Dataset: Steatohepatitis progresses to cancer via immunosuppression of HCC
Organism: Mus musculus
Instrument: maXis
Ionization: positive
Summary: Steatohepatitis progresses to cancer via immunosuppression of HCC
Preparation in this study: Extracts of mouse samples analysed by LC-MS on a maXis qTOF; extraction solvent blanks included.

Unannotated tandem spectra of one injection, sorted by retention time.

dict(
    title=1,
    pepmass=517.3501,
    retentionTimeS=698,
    peak_list={79.0585: 7, 85.9625: 5, 94.0381: 5, 119.0860: 13, 125.0690: 7, 151.0718: 6, 173.1012: 7, 179.0668: 5, 201.0265: 5, 201.1193: 11, 218.1490: 9, 221.1953: 6, 252.1366: 5, 253.1905: 5, 254.1567: 6, 260.2082: 6, 261.1656: 7, 282.2698: 6, 305.2175: 5, 350.7333: 9, 361.1949: 6, 372.2678: 10, 417.1161: 7, 417.2481: 6, 457.3261: 11, 458.3427: 5, 458.3757: 6, 473.3610: 7, 489.3509: 8, 497.3694: 6, 499.3820: 6, 500.2029: 6, 500.2932: 5, 514.3907: 9, 515.3553: 17, 517.3530: 100}
)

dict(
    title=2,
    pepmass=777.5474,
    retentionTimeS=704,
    peak_list={123.1140: 2, 147.1213: 2, 184.0737: 21, 185.0785: 2, 208.0956: 2, 216.1356: 2, 291.2253: 3, 304.2710: 2, 307.2374: 2, 347.2698: 2, 365.0187: 2, 365.2663: 10, 387.2455: 2, 391.2892: 3, 427.2403: 2, 435.2661: 13, 436.2794: 3, 442.9569: 2, 476.2981: 2, 478.2639: 2, 480.2639: 4, 481.2960: 2, 496.2765: 3, 531.3200: 2, 533.2612: 2, 602.3927: 2, 607.5239: 2, 616.5008: 2, 694.0009: 2, 734.4728: 2, 741.5829: 2, 773.5480: 2, 774.4805: 2, 774.5759: 4, 775.5830: 7, 777.5506: 100}
)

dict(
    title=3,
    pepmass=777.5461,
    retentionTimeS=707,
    peak_list={81.0485: 3, 138.1470: 3, 141.0663: 3, 184.0745: 12, 185.0764: 2, 187.1116: 2, 202.1233: 2, 214.1150: 2, 220.1747: 2, 295.8299: 3, 331.2617: 2, 349.2684: 3, 350.3229: 2, 365.2689: 10, 366.2657: 3, 391.2831: 10, 421.1911: 2, 435.2701: 10, 436.2763: 5, 437.2669: 3, 441.2986: 2, 469.2776: 3, 476.2926: 3, 480.2732: 3, 481.2815: 6, 482.2651: 2, 493.2075: 3, 496.2786: 3, 497.2123: 3, 499.3073: 3, 739.4097: 2, 739.5443: 3, 773.5680: 6, 774.5165: 4, 775.5425: 7, 777.5496: 100}
)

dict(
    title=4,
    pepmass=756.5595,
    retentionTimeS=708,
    peak_list={86.0965: 1, 124.9999: 2, 184.0746: 59, 185.0732: 2, 186.1329: 1, 187.0970: 1, 225.9814: 1, 262.2574: 2, 287.2117: 1, 305.8706: 1, 313.2821: 2, 345.2442: 1, 360.2495: 2, 375.2784: 1, 390.2124: 1, 438.2839: 3, 502.3487: 1, 506.7955: 2, 519.3317: 2, 538.4555: 2, 621.4354: 2, 690.4452: 2, 736.2469: 2, 737.5531: 3, 752.6880: 2, 753.0765: 1, 753.4779: 2, 753.5165: 3, 753.5645: 2, 754.0963: 3, 754.4910: 2, 754.5565: 3, 754.7783: 1, 755.0413: 2, 756.5566: 100}
)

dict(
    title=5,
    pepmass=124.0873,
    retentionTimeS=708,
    peak_list={123.0900: 10, 124.0182: 6, 124.0392: 23, 124.0860: 100}
)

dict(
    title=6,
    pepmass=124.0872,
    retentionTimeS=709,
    peak_list={78.0368: 4, 124.0869: 100}
)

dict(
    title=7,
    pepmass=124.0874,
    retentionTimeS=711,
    peak_list={107.0611: 2, 124.0869: 100}
)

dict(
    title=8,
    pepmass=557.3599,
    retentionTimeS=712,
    peak_list={97.0753: 2, 101.0966: 2, 142.9390: 3, 171.0185: 2, 189.1620: 2, 203.1264: 4, 221.1182: 2, 230.0561: 2, 243.2065: 3, 250.0871: 2, 263.2588: 2, 264.9677: 2, 273.7843: 2, 295.0858: 2, 299.1311: 2, 338.1509: 2, 349.1804: 6, 352.1675: 3, 355.3526: 2, 363.1873: 2, 365.1690: 3, 377.1701: 5, 409.3752: 2, 419.2152: 10, 420.2234: 11, 421.2357: 3, 426.0170: 2, 428.2744: 3, 445.2249: 3, 489.2993: 3, 523.6561: 3, 537.4173: 2, 554.3820: 4, 554.4807: 3, 555.4606: 5, 557.3586: 100}
)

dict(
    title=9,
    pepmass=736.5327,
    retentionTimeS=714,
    peak_list={184.0728: 12, 185.1351: 2, 200.1313: 2, 204.1602: 2, 252.2710: 2, 256.0839: 2, 264.2694: 3, 265.2553: 4, 273.2567: 2, 282.2807: 11, 283.2764: 6, 300.2879: 3, 306.2829: 5, 309.0451: 2, 320.2596: 3, 354.1579: 2, 482.3156: 2, 522.9590: 2, 536.5072: 4, 538.5203: 2, 554.5106: 14, 555.5159: 8, 572.5248: 35, 573.4780: 2, 573.5287: 15, 574.5326: 5, 694.4653: 2, 701.8839: 2, 732.5208: 2, 732.5618: 3, 732.9965: 2, 733.4603: 2, 733.5530: 11, 734.4819: 4, 734.5615: 9, 736.5340: 100}
)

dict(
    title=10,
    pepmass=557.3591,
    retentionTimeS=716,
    peak_list={80.0232: 6, 109.0509: 8, 111.0579: 6, 119.0466: 6, 137.0961: 5, 144.9378: 7, 147.1166: 6, 166.0883: 6, 169.0371: 5, 205.1117: 6, 206.9829: 5, 215.1483: 6, 251.1219: 5, 265.2857: 5, 330.2270: 5, 336.9076: 5, 352.1563: 7, 357.0639: 6, 362.0484: 8, 378.1608: 5, 401.3385: 6, 419.2296: 14, 420.2167: 11, 427.3504: 6, 428.2787: 13, 430.2861: 9, 484.2267: 6, 539.4641: 6, 543.4598: 7, 554.3058: 5, 554.3647: 8, 554.4197: 8, 554.4904: 6, 554.5446: 5, 555.3409: 6, 557.3606: 100}
)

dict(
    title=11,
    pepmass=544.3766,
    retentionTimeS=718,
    peak_list={99.0767: 3, 119.0849: 4, 121.1019: 3, 145.0908: 5, 159.0836: 4, 173.0839: 7, 175.0937: 3, 176.0785: 3, 186.0914: 15, 188.1067: 6, 198.0798: 3, 201.1136: 21, 215.1300: 3, 216.1073: 6, 216.1396: 100, 217.1462: 8, 218.1498: 5, 218.8023: 3, 219.0965: 5, 219.2142: 4, 283.2822: 3, 290.2148: 3, 292.1263: 3, 307.8084: 4, 308.2402: 3, 326.1706: 4, 399.3230: 3, 439.2029: 3, 526.4625: 5, 540.2642: 4, 541.3807: 12, 541.4557: 4, 542.3116: 6, 542.3852: 5, 542.4277: 6, 544.3745: 13}
)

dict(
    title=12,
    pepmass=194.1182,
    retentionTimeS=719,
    peak_list={135.0453: 31, 194.1196: 100}
)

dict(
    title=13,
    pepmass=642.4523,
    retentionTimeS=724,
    peak_list={175.1517: 3, 179.1882: 2, 201.1126: 3, 218.1557: 2, 321.2404: 39, 322.1426: 2, 322.2468: 4, 347.1898: 2, 347.2551: 100, 348.2583: 16, 624.4355: 4, 625.4506: 3, 626.4440: 2, 639.4641: 7, 639.5095: 3, 640.4061: 3, 640.4554: 5}
)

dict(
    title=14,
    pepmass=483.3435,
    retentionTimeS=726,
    peak_list={95.0766: 2, 122.1085: 3, 133.1029: 3, 149.0551: 3, 155.1817: 3, 182.1682: 3, 191.1460: 2, 195.2101: 2, 200.1092: 2, 217.0427: 6, 219.0588: 2, 241.0800: 3, 265.0379: 2, 277.1388: 3, 312.2589: 3, 313.2699: 2, 315.1656: 2, 342.1970: 2, 353.1377: 3, 357.2002: 2, 377.2990: 2, 401.3317: 3, 426.1646: 3, 435.3807: 3, 437.3417: 3, 438.3748: 4, 443.2050: 2, 465.5029: 3, 469.3307: 3, 480.3057: 2, 480.3845: 3, 481.2637: 6, 481.3374: 7, 481.3780: 6, 481.4417: 3, 483.3428: 100}
)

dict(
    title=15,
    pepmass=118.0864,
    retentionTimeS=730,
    peak_list={106.5192: 12, 118.0877: 100}
)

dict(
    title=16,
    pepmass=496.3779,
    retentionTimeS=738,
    peak_list={125.0550: 3, 145.0863: 4, 157.0902: 2, 159.0992: 4, 164.1033: 2, 171.1026: 2, 172.0759: 10, 173.0883: 2, 184.0762: 3, 184.1102: 2, 186.0965: 4, 188.1055: 3, 189.1128: 2, 200.1042: 4, 201.1169: 50, 202.1176: 8, 216.1393: 100, 217.1426: 18, 229.1077: 2, 234.1499: 9, 272.0720: 2, 494.3670: 11, 494.5723: 12}
)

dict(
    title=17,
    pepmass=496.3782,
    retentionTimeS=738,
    peak_list={173.0841: 7, 173.1578: 2, 186.0880: 2, 188.1065: 9, 201.1169: 32, 202.1202: 8, 216.1391: 100, 217.1453: 9, 494.3654: 5, 494.5620: 7, 496.3830: 17}
)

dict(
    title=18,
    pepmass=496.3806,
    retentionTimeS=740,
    peak_list={89.0598: 4, 125.0635: 5, 142.9372: 5, 145.0911: 7, 151.1122: 5, 159.2040: 5, 172.0739: 11, 173.0797: 8, 174.0846: 7, 175.0971: 4, 186.0903: 10, 188.1080: 6, 189.1120: 4, 191.1730: 4, 200.1055: 4, 201.1173: 55, 216.1389: 100, 217.1421: 15, 221.0714: 4, 253.1417: 5, 267.1747: 5, 268.0713: 4, 279.1610: 4, 280.1834: 4, 284.1942: 4, 289.7930: 5, 315.1880: 4, 323.3489: 5, 331.9907: 5, 355.2179: 5, 365.2742: 4, 379.0606: 4, 493.7371: 5, 494.3585: 28, 494.5648: 22, 496.3745: 21}
)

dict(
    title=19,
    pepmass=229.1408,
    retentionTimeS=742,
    peak_list={149.0740: 6, 172.0309: 7, 172.0871: 8, 181.9676: 9, 189.1160: 16, 190.0995: 12, 204.1207: 5, 229.1415: 100}
)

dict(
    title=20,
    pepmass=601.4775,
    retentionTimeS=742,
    peak_list={95.0872: 5, 97.1051: 5, 99.0809: 4, 111.1115: 5, 117.0908: 4, 123.1152: 4, 137.0582: 4, 137.1251: 4, 157.1015: 4, 189.0009: 5, 190.1269: 5, 205.0768: 4, 213.1656: 4, 246.1494: 3, 272.1655: 4, 314.3273: 4, 316.1619: 4, 319.2226: 6, 323.1610: 4, 324.1498: 4, 347.3005: 5, 348.1633: 6, 437.3506: 5, 500.6637: 4, 557.5257: 3, 565.5386: 4, 590.4285: 5, 598.4438: 13, 598.4911: 4, 598.5582: 6, 599.3829: 6, 599.4626: 77, 599.7145: 4, 601.4774: 100}
)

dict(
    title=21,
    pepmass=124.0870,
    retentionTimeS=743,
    peak_list={107.0590: 2, 124.0868: 100}
)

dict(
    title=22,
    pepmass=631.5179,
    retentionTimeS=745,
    peak_list={135.1226: 3, 151.1435: 2, 167.0981: 3, 169.1932: 2, 176.1042: 2, 178.0902: 2, 225.1543: 3, 245.2325: 3, 279.2334: 2, 287.2413: 3, 300.0599: 3, 322.1406: 2, 330.2546: 2, 347.2504: 2, 348.2585: 2, 355.2617: 3, 357.0742: 2, 371.1823: 2, 372.0748: 2, 389.0460: 2, 417.3191: 2, 427.3020: 2, 517.2485: 2, 541.4573: 5, 575.4821: 2, 612.5009: 3, 620.4734: 2, 628.1567: 3, 628.3752: 2, 628.4580: 5, 628.4957: 16, 629.4435: 5, 629.4742: 7, 629.5530: 7, 631.5191: 100}
)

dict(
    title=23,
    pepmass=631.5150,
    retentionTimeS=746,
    peak_list={101.0697: 3, 125.8606: 3, 135.1218: 3, 169.0802: 3, 175.1042: 3, 184.0531: 3, 184.0752: 3, 202.1233: 5, 253.2332: 3, 263.1593: 3, 264.0935: 3, 266.0716: 3, 305.2159: 3, 335.1582: 3, 340.9889: 3, 349.2780: 6, 355.0789: 3, 356.2252: 3, 366.2183: 3, 371.1018: 5, 418.7409: 3, 550.3387: 3, 604.4235: 3, 610.4386: 3, 611.4869: 6, 614.4611: 4, 616.4999: 4, 616.6002: 5, 617.6144: 3, 626.7460: 3, 628.4420: 5, 628.4955: 19, 629.1598: 3, 629.4305: 10, 629.4996: 18, 631.5175: 100}
)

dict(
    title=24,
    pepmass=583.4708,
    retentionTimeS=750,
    peak_list={81.0303: 4, 130.0855: 3, 145.0197: 2, 188.1073: 3, 208.2001: 3, 226.0452: 5, 233.1306: 2, 235.1317: 4, 247.1850: 4, 252.2405: 5, 264.2577: 6, 264.2941: 5, 285.1386: 3, 300.0096: 3, 308.2939: 4, 317.9962: 3, 324.2949: 4, 334.1950: 3, 335.2953: 4, 399.3208: 3, 410.1543: 3, 418.7508: 3, 430.9741: 3, 441.2209: 3, 443.6863: 4, 483.3776: 4, 524.6396: 3, 564.5531: 3, 565.4774: 3, 565.5624: 3, 580.4247: 6, 580.4672: 4, 581.0246: 3, 581.4330: 7, 581.5074: 30, 583.4711: 100}
)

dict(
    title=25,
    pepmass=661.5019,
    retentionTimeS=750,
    peak_list={99.0772: 3, 111.8488: 3, 166.1277: 3, 177.0557: 6, 185.1161: 3, 193.0311: 3, 198.1002: 3, 271.1606: 3, 295.2841: 3, 321.2422: 3, 337.3182: 3, 359.2329: 3, 361.2210: 3, 362.2155: 3, 363.2460: 11, 364.2546: 5, 371.0314: 3, 445.3709: 3, 518.3793: 3, 522.5292: 9, 523.4651: 3, 566.5507: 6, 571.8911: 3, 592.4755: 4, 606.4020: 3, 640.4174: 3, 657.5134: 7, 658.1987: 3, 658.4374: 13, 658.5167: 22, 658.7534: 3, 659.3204: 3, 659.4174: 7, 659.4948: 20, 659.5287: 25, 661.5024: 100}
)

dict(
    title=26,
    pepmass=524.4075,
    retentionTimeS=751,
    peak_list={139.0905: 5, 153.0569: 5, 185.8929: 5, 187.8010: 5, 201.1207: 9, 202.1189: 9, 211.1267: 5, 211.1968: 5, 216.1391: 13, 218.1582: 14, 229.1367: 5, 241.1393: 7, 243.1563: 5, 256.1687: 4, 270.2807: 4, 282.2361: 8, 288.2921: 8, 300.2353: 22, 334.3486: 5, 353.3041: 6, 354.2396: 4, 372.7702: 5, 400.2803: 44, 401.3043: 6, 485.7329: 6, 490.4643: 7, 508.4083: 9, 508.4723: 16, 521.2755: 6, 521.3801: 6, 521.4323: 5, 522.3163: 5, 522.4037: 10, 522.4727: 6, 522.5929: 41, 524.4100: 100}
)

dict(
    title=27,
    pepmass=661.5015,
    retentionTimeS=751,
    peak_list={137.0611: 1, 195.1428: 1, 226.1196: 2, 232.9375: 1, 258.1740: 1, 272.6971: 1, 274.2422: 1, 293.1633: 1, 317.8815: 2, 363.2491: 12, 364.2490: 3, 365.2607: 2, 392.0789: 2, 395.3357: 1, 401.2473: 2, 493.5577: 2, 522.5262: 6, 523.4637: 5, 523.5231: 2, 524.4750: 2, 525.2568: 1, 539.5205: 1, 556.8469: 1, 566.5649: 2, 607.3904: 1, 627.4955: 1, 645.5059: 2, 646.5203: 1, 657.5190: 6, 658.1002: 3, 658.2559: 1, 658.3658: 3, 658.4513: 3, 658.5195: 21, 659.5272: 14, 661.5027: 100}
)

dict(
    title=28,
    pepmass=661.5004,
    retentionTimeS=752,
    peak_list={133.9744: 2, 177.0531: 2, 232.1481: 2, 234.1482: 2, 240.8947: 2, 243.0687: 2, 252.2711: 1, 257.1420: 1, 268.2704: 2, 275.1681: 2, 345.2435: 1, 363.2553: 7, 379.2662: 2, 433.2392: 1, 453.3156: 2, 456.1990: 1, 522.5365: 3, 523.4090: 2, 523.4712: 19, 524.4762: 5, 535.4296: 1, 536.4970: 1, 546.5011: 2, 593.2770: 2, 611.5009: 2, 643.4802: 1, 657.5192: 4, 658.3919: 2, 658.4532: 6, 658.4995: 20, 659.5071: 20, 661.5000: 100}
)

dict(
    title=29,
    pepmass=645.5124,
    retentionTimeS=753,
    peak_list={87.0592: 2, 135.9675: 2, 164.9225: 3, 167.0883: 2, 180.1413: 2, 209.1309: 2, 217.1185: 2, 233.9543: 2, 254.9610: 7, 300.0726: 2, 319.2191: 3, 327.3425: 2, 337.2372: 11, 338.2386: 3, 345.2434: 2, 347.2531: 5, 347.2824: 2, 362.2442: 3, 363.2471: 2, 368.2110: 2, 378.0346: 2, 497.2001: 2, 509.4308: 2, 509.4764: 4, 553.5077: 2, 562.4312: 2, 563.4471: 2, 641.4619: 3, 642.3653: 3, 642.4752: 12, 642.5548: 2, 643.2830: 2, 643.4305: 5, 643.4879: 47, 643.7379: 2, 645.5155: 100}
)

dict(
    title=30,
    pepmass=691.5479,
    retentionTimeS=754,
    peak_list={81.0689: 9, 99.0853: 5, 117.0922: 9, 119.0848: 4, 134.1231: 4, 149.0105: 4, 151.0866: 4, 161.1384: 4, 165.0994: 4, 192.1922: 4, 205.0503: 7, 215.1417: 7, 216.1366: 4, 219.1718: 4, 223.1286: 4, 262.7118: 4, 284.1613: 4, 333.9659: 4, 350.2610: 4, 463.2973: 5, 487.2979: 4, 506.3542: 4, 540.1852: 6, 566.1509: 7, 618.5131: 4, 621.4133: 4, 641.4602: 5, 656.2736: 6, 677.5632: 4, 687.5156: 8, 688.4597: 13, 688.5186: 27, 689.2262: 10, 689.4705: 13, 689.5316: 26, 691.5482: 100}
)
